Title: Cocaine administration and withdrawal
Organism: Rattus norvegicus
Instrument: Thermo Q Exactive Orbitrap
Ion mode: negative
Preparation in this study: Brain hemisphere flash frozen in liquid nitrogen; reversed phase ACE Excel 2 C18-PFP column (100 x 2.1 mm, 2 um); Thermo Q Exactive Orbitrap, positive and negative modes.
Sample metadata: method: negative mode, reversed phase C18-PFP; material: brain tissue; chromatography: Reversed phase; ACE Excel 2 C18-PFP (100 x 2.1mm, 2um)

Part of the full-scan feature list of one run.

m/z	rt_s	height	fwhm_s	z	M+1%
165.1	314	1.3e4	2	-	-
836.9	314	1.2e4	3	-	-
598.3	314	1.2e4	2	-	-
960.2	314	1.2e4	2	-	-
430.5	314	1.2e4	4	-	-
814.3	314	1.1e4	3	-	-
819.4	314	8.7e3	2	-	-
207.0	314	6.9e3	7	-	-
568.2	315	4.3e4	3	-	-
372.4	315	4.1e4	3	-	-
743.3	315	4.1e4	2	-	-
621.5	315	4.0e4	2	-	-
962.1	315	3.0e4	3	-	-
321.3	315	3.0e4	3	-	-
317.3	315	2.9e4	1	-	-
288.9	315	2.6e4	3	-	-
631.2	315	2.4e4	1	1	47
889.2	315	2.4e4	6	-	-
971.8	315	2.3e4	3	-	-
943.7	315	2.2e4	3	1	76
389.3	315	2.2e4	2	-	-
810.1	315	2.2e4	2	-	-
411.5	315	2.2e4	4	-	-
521.4	315	2.1e4	2	-	-
328.2	315	2.0e4	2	-	-
656.2	315	1.9e4	3	-	-
635.5	315	1.8e4	6	-	-
405.3	315	1.5e4	4	-	-
322.2	315	1.5e4	3	-	-
674.1	315	1.4e4	3	-	-
454.1	315	1.3e4	2	-	-
841.1	315	1.3e4	2	-	-
452.6	315	1.2e4	3	-	-
677.7	315	1.2e4	4	-	-
770.9	315	1.1e4	2	-	-
368.1	315	1.1e4	3	-	-
789.6	315	1.1e4	4	-	-
231.4	315	1.0e4	2	-	-
867.8	315	9.3e3	4	-	-
667.6	315	9.3e3	4	-	-
